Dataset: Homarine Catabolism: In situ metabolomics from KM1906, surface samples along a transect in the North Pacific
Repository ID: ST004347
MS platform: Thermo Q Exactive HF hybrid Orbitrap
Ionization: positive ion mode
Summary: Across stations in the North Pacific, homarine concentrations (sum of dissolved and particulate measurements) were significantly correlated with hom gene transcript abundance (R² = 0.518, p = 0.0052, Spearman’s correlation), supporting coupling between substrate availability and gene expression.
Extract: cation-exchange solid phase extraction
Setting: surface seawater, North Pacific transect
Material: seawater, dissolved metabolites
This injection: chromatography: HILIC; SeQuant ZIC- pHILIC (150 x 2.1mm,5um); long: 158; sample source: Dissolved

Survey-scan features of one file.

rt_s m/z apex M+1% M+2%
3 149.023 4.1e5 - -
3 219.048 3.8e5 - -
3 113.060 3.5e5 - -
3 115.076 3.1e5 - -
3 97.065 2.8e5 - -
3 151.112 2.3e5 - -
3 170.027 2.2e5 - -
3 81.071 2.2e5 - -
3 143.107 1.4e5 - -
3 84.045 1.3e5 - -
3 127.075 1.2e5 - -
4 214.090 1.9e8 11 4
4 231.116 2.4e7 10 5
4 158.027 1.4e7 7 4
4 141.001 4.8e6 5 3
4 95.050 3.7e6 7 -
4 212.074 2.5e6 8 -
4 60.045 1.7e6 - -
4 102.092 1.7e6 - -
4 61.040 1.6e6 - -
4 74.061 8.7e5 - -
4 228.069 8.5e5 - -
4 77.039 8.5e5 - -
4 119.069 8.3e5 - -
4 89.035 7.3e5 - -
4 210.059 6.6e5 - -
4 230.085 3.3e5 - -
4 91.042 2.3e5 - -
4 226.054 1.8e5 - -
4 108.045 1.7e5 - -
4 136.022 1.3e5 - -
4 99.056 1.3e5 - -
5 113.108 2.9e8 - -
5 111.092 1.4e8 - -
5 139.123 1.0e8 - -
5 88.076 3.4e7 4 -
5 132.102 2.7e7 - -
5 116.107 2.7e7 - -
5 114.092 2.4e7 - -
5 112.076 2.3e7 5 -
5 98.097 1.4e7 - -
5 70.066 1.0e7 - -
5 130.087 8.4e6 - -
5 100.113 8.2e6 - -
5 259.148 3.9e6 12 -
5 85.077 3.4e6 - -
5 86.061 2.7e6 - -
5 131.118 1.9e6 - -
5 94.066 1.9e6 - -
5 144.138 1.7e6 - -
5 90.092 1.4e6 - -
5 100.076 1.1e6 11 -
5 80.050 1.1e6 - -
5 115.114 8.4e5 - -
5 86.097 8.2e5 - -
5 84.081 5.2e5 - -
5 125.069 3.8e5 - -
5 128.144 1.7e5 - -
6 74.097 5.3e7 - -
6 72.082 3.8e7 4 -
6 89.108 1.1e6 - -
6 274.911 4.5e5 - -
6 123.041 2.7e5 - -
6 318.900 2.5e5 - -
6 202.922 1.6e5 - -
6 526.883 1.3e5 - -
7 128.954 3.4e6 - -
7 234.918 5.4e5 - -
7 168.946 3.2e5 - -
7 340.882 1.4e5 - -
8 144.928 2.3e5 - -
9 75.101 2.0e6 2 -
9 324.077 6.5e5 - -
9 339.265 4.3e5 - -
9 397.167 3.8e5 - -
9 369.135 3.2e5 - -
9 438.194 1.2e5 - -
11 520.356 1.9e5 43 -
12 284.197 4.3e5 - -
13 194.085 2.9e5 - -
17 269.035 3.6e5 - -
17 341.104 7.9e5 - -
21 296.046 3.9e6 - -
22 286.118 1.6e5 - -
26 125.071 1.9e5 10 -
32 62.983 1.7e5 - -
37 85.077 2.1e5 - -
37 297.050 1.8e5 - -
37 95.025 1.5e5 - -
42 84.064 1.6e5 - -
43 98.097 2.1e5 - -
44 125.071 2.0e5 - -
48 100.076 3.3e5 - -
51 85.077 1.7e5 - -
55 100.076 3.2e5 - -
71 84.064 1.6e5 - -
90 460.270 4.9e5 27 5
91 432.239 5.0e5 25 4
91 415.212 2.7e5 26 -
94 236.113 4.0e5 8 -
94 159.065 1.4e5 - -
94 309.041 1.4e5 - -
95 130.159 3.1e5 - -
96 367.094 3.0e5 - -
97 215.093 1.4e6 - -
97 216.086 6.2e5 12 -
97 158.027 5.4e5 8 -
97 234.077 3.1e5 - -
97 101.060 2.2e5 - -
98 259.148 2.6e6 13 -
98 231.116 1.8e6 10 4
98 163.076 1.2e6 12 -
98 239.128 9.9e5 13 -
98 272.970 1.8e5 - -
98 252.181 1.3e5 - -
99 284.186 4.2e5 15 -
99 167.107 1.9e5 - -
99 84.064 1.7e5 - -
99 235.154 1.5e5 16 22
100 214.090 1.4e7 - -
100 118.066 3.5e6 8 -
100 199.181 2.3e6 - -
100 141.001 4.2e5 7 -
100 158.154 2.4e5 9 -
100 95.050 1.2e5 - -
100 238.165 1.2e5 - -
100 234.134 2.5e5 - -
100 224.186 2.5e5 - -
100 173.081 1.4e5 - -
101 217.107 5.9e5 11 -
101 207.159 4.4e5 13 -
101 273.127 2.3e5 14 -
102 251.186 6.6e5 12 -
102 200.184 2.6e5 - -
102 98.097 1.9e5 - -
103 163.133 1.4e7 8 1
103 180.160 4.3e6 8 -
103 149.060 2.5e6 10 -
103 107.071 1.2e6 5 -
103 211.097 1.2e6 9 -
103 105.034 5.6e5 8 -
103 89.060 4.8e5 - -
103 208.191 4.5e5 12 -
103 256.155 3.9e5 15 -
103 130.087 2.9e5 12 -
103 142.123 2.4e5 - -
103 300.217 2.2e5 18 -
104 128.954 3.3e5 - -
104 100.076 2.9e5 - -
104 230.085 2.9e5 11 -
104 228.123 2.4e5 14 -
104 191.128 1.7e5 - -
104 144.138 1.4e5 - -
104 169.123 1.3e5 - -
105 275.143 4.4e5 13 -
105 213.160 2.2e5 13 -
105 204.102 1.9e5 - -
105 362.170 1.7e5 - -
105 212.074 1.6e5 - -
105 95.025 1.6e5 - -
105 241.228 1.6e5 20 -
106 196.170 1.1e7 13 -
106 171.149 1.1e7 10 1
106 198.185 4.3e6 13 -
106 114.092 4.8e5 - -
106 183.102 1.6e5 - -
106 149.117 1.3e5 - -
107 146.118 1.6e5 - -
107 73.066 1.3e5 - -
107 179.128 1.3e5 - -
109 194.154 1.3e6 16 -
109 179.064 4.5e5 11 -
109 246.170 1.7e5 - -
109 136.076 1.4e5 - -
110 184.170 5.0e7 12 1
110 193.144 9.1e5 - -
110 114.092 5.6e5 - -
110 225.196 5.3e5 14 -
110 210.170 5.0e5 8 -
110 367.332 3.2e5 22 -
110 238.201 1.9e5 - -
110 196.118 1.4e5 - -
110 134.090 1.3e5 - -
111 229.228 3.3e5 19 -
111 156.139 2.0e5 - -
111 388.255 1.7e5 21 -
111 274.201 1.3e5 - -
112 135.102 3.4e5 - -
113 165.113 2.3e5 - -
113 182.139 1.4e5 - -
113 344.229 2.8e5 15 -
113 195.092 2.5e5 - -
113 347.243 1.9e5 - -
113 134.090 1.3e5 - -
114 89.108 2.7e5 - -
114 144.081 1.9e5 - -
115 128.954 4.3e5 - -
116 166.086 2.1e6 10 -
117 300.202 2.6e5 12 -
118 126.092 1.2e5 - -
119 130.065 1.6e5 - -
120 151.092 2.1e5 - -
121 211.087 3.1e5 - -
121 256.176 1.9e5 - -
122 138.092 3.7e5 8 -
122 239.149 3.5e5 13 -
124 226.180 3.6e5 16 -
124 289.249 2.7e5 16 -
125 152.128 4.2e5 7 -
125 244.191 3.3e5 16 -
125 135.102 3.3e5 - -
125 117.103 1.4e5 - -
126 190.050 6.8e5 12 -
127 114.092 1.0e7 7 -
127 195.123 1.2e6 9 -
127 124.076 3.1e5 9 -
127 212.150 2.6e5 - -
127 268.062 1.6e5 - -
127 112.062 1.5e5 - -
127 102.092 1.3e5 - -
127 244.986 1.3e5 - -
127 286.012 1.2e5 - -
128 250.087 5.3e5 22 -
128 157.076 1.6e5 - -
129 536.210 4.7e5 28 -
130 135.097 8.4e5 16 -
130 291.138 2.3e5 14 -
130 219.057 1.3e5 - -
130 520.356 1.2e5 29 -
131 302.196 4.5e5 17 -
132 212.165 1.8e5 - -
132 230.175 1.6e5 - -
132 161.071 1.5e5 - -
132 264.066 1.3e5 - -
133 146.060 1.8e6 10 -
133 172.076 9.5e5 11 -
133 227.176 8.9e5 12 -
133 202.180 5.8e5 14 -
133 168.102 1.7e5 - -
134 224.071 2.2e6 15 -
134 239.082 1.5e6 15 -
134 110.061 9.5e5 7 -
134 266.082 5.7e5 12 -
134 198.055 4.5e5 11 -
134 169.102 2.0e5 - -
134 154.050 2.0e5 - -
134 158.118 1.7e5 - -
134 225.969 1.6e5 - -
134 171.056 1.4e5 - -
134 248.071 1.3e5 - -
134 206.045 1.3e5 - -
134 196.155 1.2e5 - -
135 200.071 1.9e6 16 -
135 151.097 1.8e6 6 3
135 214.050 1.4e6 14 -
135 168.123 1.1e6 6 12
135 88.040 8.9e5 - -
135 284.197 8.5e5 14 -
135 100.076 8.4e5 6 -
135 150.076 7.1e5 - -
135 226.050 6.7e5 12 -
135 216.066 3.5e5 - -
135 198.149 2.5e5 - -
135 160.076 2.2e5 - -
135 130.087 2.2e5 - -
135 202.087 2.1e5 - -
135 216.160 1.8e5 - -
135 213.066 1.7e5 - -
135 223.087 1.7e5 - -
135 156.102 1.6e5 - -
135 89.060 1.5e5 - -
135 242.045 1.4e5 - -
135 180.102 1.3e5 - -
136 174.055 7.9e6 11 -
136 247.167 5.3e6 13 -
136 124.087 2.7e6 7 -
136 239.139 1.2e6 15 -
136 188.071 3.7e5 13 -
136 144.102 2.5e5 - -
136 197.071 2.1e5 18 -
136 186.113 1.4e5 - -
136 261.121 1.4e5 - -
137 119.061 7.7e5 7 -
137 87.092 5.1e5 - -
137 125.071 4.3e5 - -
137 225.208 1.6e5 - -
139 62.061 3.4e5 - -
140 89.108 3.2e5 - -
146 62.983 1.5e5 - -
147 128.954 6.2e5 - -
148 89.072 1.9e5 - -
149 140.034 6.7e5 8 -
150 100.113 1.3e5 - -
153 144.982 6.9e5 - -
153 146.981 3.1e5 - -
154 146.060 1.6e6 9 -
154 122.024 1.3e5 - -
157 173.071 1.3e5 16 -
159 147.055 4.5e5 10 -
162 96.045 1.3e6 7 1
162 97.040 4.1e5 4 -
167 182.165 1.9e5 14 -
168 75.101 2.3e5 - -
173 234.077 4.4e5 - -
175 216.066 1.5e5 10 -
176 175.039 3.4e5 6 -
181 100.076 2.4e5 - -
186 130.159 3.2e5 - -
189 95.025 1.4e5 - -
203 190.050 2.7e5 13 -
203 100.076 2.4e5 - -
204 114.111 1.8e5 - -
204 120.056 1.6e5 - -
205 130.159 2.9e5 - -
206 75.101 2.6e5 - -
211 150.113 1.8e5 7 -
211 95.025 1.5e5 - -
220 121.040 2.0e5 - -
224 116.071 6.3e5 6 -
224 140.034 1.3e5 - -
229 161.005 1.3e5 - -
230 110.061 2.0e5 - -
232 100.113 1.3e5 - -
233 272.970 1.2e5 - -
234 121.040 3.8e5 7 -
235 139.050 2.9e5 - -
235 118.123 1.3e5 - -
236 110.061 2.0e5 - -
243 95.025 1.6e5 - -
245 88.076 2.8e6 5 -
246 124.040 3.9e6 7 -
247 100.076 2.0e5 - -
247 297.050 1.5e5 - -
255 100.076 2.9e5 - -
255 112.062 2.7e5 - -
255 324.077 1.5e5 - -
256 112.076 1.6e5 - -
268 125.071 2.3e5 - -
270 100.076 2.3e5 - -
274 296.046 3.5e6 - -
275 100.113 1.4e5 - -
277 95.025 1.5e5 - -
278 85.052 4.0e5 - -
278 75.101 2.7e5 - -
282 131.118 2.6e5 - -
287 269.035 3.2e5 - -
287 114.067 2.6e5 - -
287 163.050 1.9e5 12 -
288 89.108 2.2e5 8 -
288 96.045 1.4e7 5 -
288 95.025 1.6e5 - -
288 62.983 1.3e5 - -
290 136.062 1.8e5 - -
295 89.108 2.2e5 - -
298 341.104 6.7e5 - -
298 112.062 1.6e5 - -
299 100.076 2.4e5 - -
306 114.067 1.2e6 - -
312 520.356 1.5e5 38 -
313 130.159 4.2e5 - -
314 154.119 1.3e5 - -
317 131.118 2.8e5 - -
318 136.994 1.7e5 - -
322 111.092 6.3e5 - -
323 92.038 8.5e5 - -
326 162.055 2.1e5 - -
327 207.124 3.2e5 - -
327 97.085 3.2e5 - -
329 107.967 2.7e5 - -
331 111.092 5.8e5 - -
332 292.015 1.3e5 - -
334 239.139 4.6e5 - -
334 265.004 2.5e5 - -
334 140.068 2.2e5 - -
334 339.346 2.2e5 16 -
335 96.045 2.0e5 14 -
336 87.092 3.3e5 - -
336 140.059 2.0e5 - -
336 90.092 1.5e5 - -
337 84.064 2.1e5 - -
339 338.342 7.8e5 - -
341 138.055 5.0e7 - -
341 98.091 1.4e5 - -
342 141.074 6.2e7 5 1
342 140.068 2.4e5 - -
343 83.061 4.3e6 - -
343 94.066 4.4e5 - -
343 139.058 3.9e6 - -
343 97.085 4.2e5 - -
343 190.050 1.7e5 - -
343 119.061 1.4e5 - -
344 142.080 1.9e7 8 1
344 107.967 2.6e5 - -
345 199.127 1.5e5 - -
346 520.356 1.6e5 - -
348 62.061 3.1e5 - -
349 158.118 2.2e5 - -
350 341.104 6.7e5 - -
353 118.123 2.9e5 - -
353 88.076 6.3e5 - -
